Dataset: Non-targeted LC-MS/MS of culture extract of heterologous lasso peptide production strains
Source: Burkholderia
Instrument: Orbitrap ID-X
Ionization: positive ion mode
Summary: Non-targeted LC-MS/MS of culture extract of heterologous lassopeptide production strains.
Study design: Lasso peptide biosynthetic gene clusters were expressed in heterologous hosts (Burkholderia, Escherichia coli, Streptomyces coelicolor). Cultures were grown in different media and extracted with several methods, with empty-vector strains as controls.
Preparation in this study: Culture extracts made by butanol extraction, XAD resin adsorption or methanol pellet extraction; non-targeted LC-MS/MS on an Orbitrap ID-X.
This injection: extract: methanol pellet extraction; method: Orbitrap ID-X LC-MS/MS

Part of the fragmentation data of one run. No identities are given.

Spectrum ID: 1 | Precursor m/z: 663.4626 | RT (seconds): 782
327.0778 <3>
383.1412 <12>
439.2037 <32>
495.2656 <63>
551.3283 <29>
607.3909 <16>
663.4644 <100>

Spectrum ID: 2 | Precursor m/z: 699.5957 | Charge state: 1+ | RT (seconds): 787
83.0865 <7>
85.1022 <10>
89.0067 <6>
97.1024 <10>
105.0018 <100>
111.1182 <6>
429.3115 <14>
699.6041 <3>

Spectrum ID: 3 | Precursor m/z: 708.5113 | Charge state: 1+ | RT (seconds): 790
383.1486 <9>
439.2119 <35>
495.1885 <4>
495.2748 <100>
551.3392 <59>
607.4028 <46>
663.4661 <38>

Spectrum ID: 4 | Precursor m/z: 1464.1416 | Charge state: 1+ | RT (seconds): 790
685.4404 <100>
686.4437 <82>
801.6996 <21>
802.7029 <26>

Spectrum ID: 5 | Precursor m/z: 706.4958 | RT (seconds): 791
383.1490 <9>
439.2125 <35>
495.1889 <4>
495.2755 <100>
551.3398 <58>
607.4037 <43>
663.4672 <30>

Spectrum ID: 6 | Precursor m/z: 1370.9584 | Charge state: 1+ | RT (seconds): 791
383.1409 <5>
439.2036 <23>
495.2657 <84>
551.3282 <65>
607.3912 <65>
663.4534 <100>
708.5114 <17>

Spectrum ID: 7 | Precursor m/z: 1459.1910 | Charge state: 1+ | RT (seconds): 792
327.0760 <3>
383.1416 <7>
439.2029 <32>
440.2063 <13>
495.2654 <100>
496.2683 <48>
537.4879 <5>
551.3279 <66>
552.3317 <39>
607.3907 <61>
608.3943 <43>
663.4529 <78>
664.4565 <67>
797.5372 <5>

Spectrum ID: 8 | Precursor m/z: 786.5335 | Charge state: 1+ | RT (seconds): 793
124.0865 <100>
383.1418 <4>
439.2035 <15>
495.2655 <43>
551.3281 <26>
607.3911 <23>
663.4526 <17>

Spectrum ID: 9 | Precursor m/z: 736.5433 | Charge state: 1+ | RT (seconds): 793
83.0864 <4>
89.0609 <14>
95.0866 <5>
133.0877 <7>
176.9954 <7>
415.2307 <100>
427.2308 <25>
563.5148 <26>
564.5176 <7>

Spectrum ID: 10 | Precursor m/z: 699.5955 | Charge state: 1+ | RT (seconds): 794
83.0866 <7>
85.1023 <11>
89.0067 <6>
97.1026 <9>
105.0020 <100>
111.1184 <5>
357.2891 <4>
429.3122 <14>
699.6008 <5>

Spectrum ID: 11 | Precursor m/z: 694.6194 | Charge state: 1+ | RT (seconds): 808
87.0437 <4>
89.0593 <100>
133.0854 <69>
177.1119 <12>
239.1487 <6>
283.1753 <6>
327.2010 <76>
694.6182 <12>

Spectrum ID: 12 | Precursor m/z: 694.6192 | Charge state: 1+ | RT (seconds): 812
87.0436 <4>
89.0592 <100>
133.0854 <70>
177.1119 <11>
195.1224 <4>
221.1378 <3>
239.1488 <5>
283.1754 <7>
327.2011 <70>
694.6187 <13>

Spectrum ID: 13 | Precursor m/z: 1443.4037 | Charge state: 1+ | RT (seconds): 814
149.0447 <21>
268.9807 <21>
281.0526 <32>
285.0112 <54>
286.0118 <17>
299.0629 <55>
341.0195 <18>
355.0708 <100>
356.0719 <35>
357.0692 <21>
359.0297 <64>
360.0290 <19>
371.1053 <26>
429.0901 <35>

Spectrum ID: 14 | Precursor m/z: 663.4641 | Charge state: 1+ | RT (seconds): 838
327.0777 <2>
383.1408 <6>
439.2033 <17>
495.2653 <34>
551.3278 <17>
607.3909 <10>
663.4641 <100>

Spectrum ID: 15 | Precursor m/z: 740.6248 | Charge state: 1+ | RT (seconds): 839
87.0452 <17>
89.0609 <100>
95.0868 <14>
101.0611 <13>
133.0879 <75>
149.0832 <8>
151.1505 <13>
177.1151 <14>
221.1423 <14>
239.1532 <27>
351.2806 <13>
425.3194 <8>
499.3566 <9>
611.4851 <13>
